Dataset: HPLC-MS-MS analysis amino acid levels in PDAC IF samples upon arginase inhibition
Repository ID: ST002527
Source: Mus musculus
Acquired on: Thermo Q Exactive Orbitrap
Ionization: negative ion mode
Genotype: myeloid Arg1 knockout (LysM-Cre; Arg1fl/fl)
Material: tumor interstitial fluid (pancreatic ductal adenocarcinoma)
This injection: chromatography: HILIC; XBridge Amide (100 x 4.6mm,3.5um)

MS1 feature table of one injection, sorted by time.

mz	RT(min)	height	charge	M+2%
417.100	3.60	6.6e5	-	-
391.264	3.60	5.7e5	-	-
255.106	3.60	4.9e5	-	-
211.134	3.60	4.9e5	-	-
437.304	3.60	4.7e5	-	-
413.198	3.60	3.5e5	-	-
97.325	3.60	2.5e5	-	-
390.269	3.60	2.4e5	-	-
367.287	3.60	2.0e5	-	-
114.934	3.60	1.1e5	-	-
361.261	3.62	4.2e5	-	-
456.203	3.62	2.8e5	-	-
245.013	3.62	1.7e5	-	-
79.955	3.62	1.6e5	-	-
365.268	3.65	4.7e5	-	-
187.007	3.65	3.5e5	-	-
117.929	3.65	2.6e5	-	-
388.252	3.65	2.0e5	-	-
393.072	3.65	1.6e5	-	-
85.156	3.65	1.5e5	-	-
79.958	3.65	1.1e5	-	-
375.274	3.67	4.8e5	-	-
385.237	3.67	4.1e5	-	-
341.270	3.67	3.8e5	-	-
363.252	3.67	3.7e5	-	-
295.265	3.67	3.3e5	-	-
70.818	3.67	3.1e5	-	-
330.089	3.67	2.9e5	-	-
386.237	3.67	2.9e5	-	-
297.280	3.67	2.7e5	-	-
75.810	3.67	2.7e5	-	-
403.271	3.67	2.5e5	-	-
91.030	3.67	2.3e5	-	-
70.314	3.67	1.7e5	-	-
340.213	3.67	1.7e5	-	-
120.070	3.67	1.7e5	-	-
319.240	3.67	1.1e5	-	-
381.242	3.70	7.1e5	1	-
216.056	3.70	7.1e5	-	-
368.247	3.70	6.1e5	-	-
326.271	3.70	3.2e5	-	-
415.549	3.70	2.9e5	-	-
362.239	3.70	2.9e5	-	-
379.253	3.70	2.8e5	-	-
110.899	3.70	2.7e5	-	-
230.013	3.70	2.1e5	-	-
380.230	3.70	1.8e5	-	-
315.064	3.70	1.3e5	-	-
122.025	3.70	1.1e5	-	-
62.021	3.70	7.7e4	-	-
401.211	3.72	5.5e5	1	-
233.106	3.72	5.0e5	-	-
339.255	3.72	4.0e5	1	-
375.220	3.72	3.5e5	-	-
69.810	3.72	3.0e5	-	-
92.928	3.72	2.6e5	-	-
94.925	3.72	2.3e5	-	-
93.034	3.72	2.0e5	-	-
230.997	3.72	1.9e5	-	-
120.038	3.72	1.8e5	-	-
157.087	3.72	1.7e5	-	-
156.912	3.72	1.5e5	-	-
239.033	3.72	1.2e5	-	-
112.040	3.72	8.6e4	-	-
252.010	3.74	5.2e5	-	-
108.902	3.74	4.6e5	-	-
361.236	3.74	4.5e5	-	-
361.002	3.74	4.0e5	-	-
267.114	3.74	2.9e5	-	-
377.237	3.74	2.6e5	-	-
239.129	3.74	2.6e5	-	-
293.016	3.74	2.6e5	-	-
399.221	3.74	2.6e5	-	-
363.210	3.74	2.4e5	-	-
333.090	3.74	2.3e5	-	-
171.103	3.74	1.9e5	-	-
165.056	3.74	1.8e5	-	-
173.991	3.74	1.8e5	-	-
351.195	3.74	1.7e5	-	-
355.322	3.74	1.7e5	-	-
322.239	3.74	1.6e5	-	-
151.061	3.74	1.5e5	-	-
80.373	3.74	1.4e5	-	-
193.087	3.74	1.1e5	-	-
66.709	3.74	1.0e5	-	-
84.488	3.74	9.7e4	-	-
351.221	3.77	7.1e5	-	-
379.227	3.77	6.5e5	-	-
63.810	3.77	5.4e5	-	-
299.202	3.77	3.9e5	-	-
341.207	3.77	3.9e5	-	-
439.284	3.77	3.2e5	-	-
298.239	3.77	3.0e5	-	-
236.096	3.77	3.0e5	-	-
239.201	3.77	2.8e5	-	-
465.168	3.77	2.6e5	-	-
313.239	3.77	2.5e5	-	-
176.844	3.77	2.2e5	-	-
489.212	3.77	2.1e5	-	-
329.270	3.77	1.8e5	-	-
